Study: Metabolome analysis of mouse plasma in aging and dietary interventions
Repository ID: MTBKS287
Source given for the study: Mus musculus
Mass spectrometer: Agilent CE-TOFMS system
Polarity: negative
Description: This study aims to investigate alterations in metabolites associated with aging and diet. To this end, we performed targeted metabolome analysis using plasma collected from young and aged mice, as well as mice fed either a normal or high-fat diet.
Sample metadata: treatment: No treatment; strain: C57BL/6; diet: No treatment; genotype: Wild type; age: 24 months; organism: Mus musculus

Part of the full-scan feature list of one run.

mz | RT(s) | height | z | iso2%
121.623 | 1573 | 1.7e3 | - | -
194.988 | 1575 | 3.2e3 | - | -
121.175 | 1575 | 2.4e3 | - | -
60.292 | 1576 | 5.3e3 | - | -
134.047 | 1577 | 2.5e3 | - | -
117.997 | 1578 | 1.8e3 | - | -
682.029 | 1578 | 1.4e3 | - | -
61.664 | 1579 | 1.6e3 | - | -
124.034 | 1579 | 1.6e3 | - | -
60.523 | 1579 | 3.8e3 | - | -
118.172 | 1580 | 2.2e3 | - | -
89.023 | 1580 | 1.4e3 | - | -
150.043 | 1580 | 1.4e3 | - | -
121.893 | 1580 | 1.3e3 | - | -
62.277 | 1580 | 1.3e3 | - | -
60.211 | 1581 | 6.2e3 | - | -
121.201 | 1581 | 2.3e3 | - | -
344.976 | 1581 | 1.4e3 | - | -
106.024 | 1581 | 2.0e3 | - | -
682.026 | 1581 | 1.5e3 | - | -
118.647 | 1582 | 1.8e3 | - | -
121.560 | 1582 | 1.7e3 | - | -
61.363 | 1583 | 2.0e3 | - | -
61.531 | 1583 | 1.7e3 | - | -
60.958 | 1584 | 2.4e3 | - | -
118.197 | 1584 | 2.1e3 | - | -
60.143 | 1585 | 7.1e3 | - | -
61.162 | 1585 | 2.4e3 | - | -
75.980 | 1585 | 2.3e3 | - | -
118.305 | 1585 | 1.9e3 | - | -
121.380 | 1585 | 1.9e3 | - | -
121.547 | 1585 | 1.7e3 | - | -
60.373 | 1586 | 4.8e3 | - | -
194.983 | 1586 | 3.0e3 | - | -
118.805 | 1586 | 1.6e3 | - | -
61.700 | 1586 | 1.5e3 | - | -
72.993 | 1586 | 1.4e3 | - | -
61.856 | 1586 | 1.4e3 | - | -
121.341 | 1587 | 1.9e3 | - | -
61.609 | 1587 | 1.6e3 | - | -
58.659 | 1589 | 3.6e3 | - | -
121.142 | 1589 | 2.7e3 | - | -
121.457 | 1589 | 1.9e3 | - | -
344.976 | 1589 | 1.5e3 | - | -
60.166 | 1589 | 6.7e3 | - | -
118.932 | 1589 | 1.8e3 | - | -
121.848 | 1589 | 1.4e3 | - | -
61.755 | 1590 | 1.5e3 | - | -
58.971 | 1591 | 4.5e3 | - | -
61.508 | 1591 | 1.8e3 | - | -
60.931 | 1591 | 2.5e3 | - | -
120.919 | 1591 | 2.4e3 | - | -
144.990 | 1591 | 2.4e3 | - | -
120.983 | 1591 | 2.4e3 | - | -
62.031 | 1591 | 2.3e3 | - | -
120.523 | 1592 | 3.7e3 | - | -
120.203 | 1593 | 6.9e3 | - | -
120.651 | 1593 | 3.2e3 | - | -
66.000 | 1593 | 1.6e3 | - | -
294.981 | 1593 | 2.0e3 | - | -
194.988 | 1594 | 3.1e3 | - | -
77.023 | 1594 | 1.8e3 | - | -
106.021 | 1594 | 1.8e3 | - | -
120.459 | 1595 | 4.1e3 | - | -
94.991 | 1595 | 1.7e3 | - | -
92.559 | 1595 | 1.6e3 | - | -
62.130 | 1595 | 1.3e3 | - | -
120.172 | 1595 | 7.2e3 | - | -
118.425 | 1595 | 1.9e3 | - | -
60.166 | 1596 | 6.8e3 | - | -
118.964 | 1596 | 1.9e3 | - | -
61.846 | 1596 | 1.3e3 | - | -
92.335 | 1599 | 3.1e3 | - | -
120.880 | 1599 | 2.6e3 | - | -
118.754 | 1599 | 1.7e3 | - | -
61.654 | 1599 | 1.6e3 | - | -
144.995 | 1599 | 2.5e3 | - | -
344.982 | 1599 | 1.4e3 | - | -
92.161 | 1600 | 5.5e3 | - | -
58.740 | 1600 | 4.2e3 | - | -
106.025 | 1600 | 1.9e3 | - | -
118.602 | 1600 | 1.8e3 | - | -
682.024 | 1600 | 1.5e3 | - | -
121.765 | 1601 | 1.5e3 | - | -
60.767 | 1601 | 2.9e3 | - | -
92.447 | 1601 | 2.2e3 | - | -
118.362 | 1601 | 1.9e3 | - | -
60.333 | 1602 | 5.0e3 | - | -
144.990 | 1602 | 2.4e3 | - | -
294.987 | 1602 | 2.2e3 | - | -
61.381 | 1602 | 1.9e3 | - | -
344.976 | 1602 | 1.3e3 | - | -
120.996 | 1603 | 2.3e3 | - | -
92.195 | 1603 | 4.6e3 | - | -
92.229 | 1603 | 4.4e3 | - | -
120.740 | 1603 | 2.9e3 | - | -
60.794 | 1603 | 2.8e3 | - | -
118.261 | 1604 | 1.9e3 | - | -
120.567 | 1605 | 3.7e3 | - | -
121.867 | 1605 | 1.3e3 | - | -
123.990 | 1605 | 1.6e3 | - | -
121.142 | 1606 | 2.6e3 | - | -
150.047 | 1606 | 1.4e3 | - | -
58.668 | 1607 | 3.8e3 | - | -
294.987 | 1608 | 2.5e3 | - | -
59.958 | 1608 | 7.1e3 | - | -
92.224 | 1609 | 4.2e3 | - | -
92.442 | 1609 | 2.4e3 | - | -
61.865 | 1609 | 1.4e3 | - | -
118.387 | 1610 | 2.1e3 | - | -
61.701 | 1610 | 1.5e3 | - | -
118.349 | 1610 | 1.9e3 | - | -
294.981 | 1611 | 2.5e3 | - | -
61.262 | 1611 | 2.1e3 | - | -
120.421 | 1612 | 4.2e3 | - | -
58.864 | 1612 | 4.2e3 | - | -
92.402 | 1612 | 2.6e3 | - | -
61.162 | 1612 | 2.5e3 | - | -
60.953 | 1612 | 2.4e3 | - | -
123.990 | 1612 | 1.3e3 | - | -
118.437 | 1613 | 1.9e3 | - | -
124.039 | 1613 | 1.5e3 | - | -
92.470 | 1614 | 2.3e3 | - | -
92.312 | 1615 | 3.6e3 | - | -
144.995 | 1615 | 2.3e3 | - | -
118.261 | 1615 | 2.1e3 | - | -
118.742 | 1615 | 1.6e3 | - | -
120.172 | 1616 | 7.2e3 | - | -
72.996 | 1616 | 1.3e3 | - | -
60.184 | 1616 | 7.2e3 | - | -
134.043 | 1616 | 3.1e3 | - | -
178.067 | 1616 | 1.3e3 | - | -
120.842 | 1617 | 2.6e3 | - | -
60.247 | 1618 | 5.7e3 | - | -
144.991 | 1618 | 2.4e3 | - | -
118.305 | 1618 | 1.9e3 | - | -
58.717 | 1618 | 4.1e3 | - | -
118.368 | 1618 | 1.9e3 | - | -
60.745 | 1619 | 3.0e3 | - | -
118.666 | 1619 | 1.7e3 | - | -
61.819 | 1619 | 1.4e3 | - | -
60.917 | 1620 | 2.5e3 | - | -
61.281 | 1620 | 2.2e3 | - | -
94.996 | 1620 | 1.5e3 | - | -
93.108 | 1620 | 1.3e3 | - | -
60.166 | 1620 | 7.0e3 | - | -
120.280 | 1620 | 5.3e3 | - | -
118.160 | 1620 | 1.9e3 | - | -
117.959 | 1620 | 1.5e3 | - | -
61.162 | 1621 | 2.5e3 | - | -
120.977 | 1621 | 2.3e3 | - | -
61.609 | 1621 | 1.7e3 | - | -
106.021 | 1622 | 1.6e3 | - | -
344.982 | 1622 | 1.5e3 | - | -
121.572 | 1623 | 1.6e3 | - | -
61.089 | 1624 | 3.0e3 | - | -
120.945 | 1624 | 2.4e3 | - | -
58.766 | 1624 | 4.3e3 | - | -
61.190 | 1624 | 2.3e3 | - | -
118.204 | 1624 | 2.0e3 | - | -
60.147 | 1625 | 7.4e3 | - | -
120.260 | 1625 | 5.6e3 | - | -
58.571 | 1625 | 3.1e3 | - | -
121.483 | 1626 | 1.8e3 | - | -
77.997 | 1626 | 4.2e3 | - | -
60.794 | 1626 | 2.9e3 | - | -
60.962 | 1626 | 2.4e3 | - | -
141.014 | 1626 | 1.3e3 | - | -
92.224 | 1627 | 4.2e3 | - | -
134.047 | 1627 | 2.7e3 | - | -
121.707 | 1628 | 1.5e3 | - | -
119.974 | 1628 | 6.5e3 | - | -
61.663 | 1628 | 1.5e3 | - | -
61.819 | 1628 | 1.4e3 | - | -
119.936 | 1629 | 6.6e3 | - | -
194.988 | 1629 | 3.0e3 | - | -
121.431 | 1629 | 1.9e3 | - | -
123.989 | 1630 | 1.7e3 | - | -
682.029 | 1630 | 1.5e3 | - | -
60.536 | 1631 | 4.1e3 | - | -
60.500 | 1631 | 4.0e3 | - | -
144.995 | 1631 | 2.4e3 | - | -
118.526 | 1631 | 1.8e3 | - | -
118.767 | 1631 | 1.6e3 | - | -
121.951 | 1631 | 1.3e3 | - | -
58.967 | 1632 | 4.4e3 | - | -
91.037 | 1632 | 2.3e3 | - | -
77.023 | 1632 | 1.9e3 | - | -
121.175 | 1633 | 2.4e3 | - | -
344.976 | 1633 | 1.6e3 | - | -
120.657 | 1634 | 3.3e3 | - | -
194.993 | 1634 | 3.0e3 | - | -
61.513 | 1635 | 1.8e3 | - | -
92.335 | 1636 | 3.3e3 | - | -
157.038 | 1636 | 3.0e3 | - | -
66.001 | 1636 | 1.3e3 | - | -
60.917 | 1636 | 2.7e3 | - | -
120.983 | 1636 | 2.3e3 | - | -
120.523 | 1637 | 3.7e3 | - | -
92.593 | 1637 | 1.7e3 | - | -
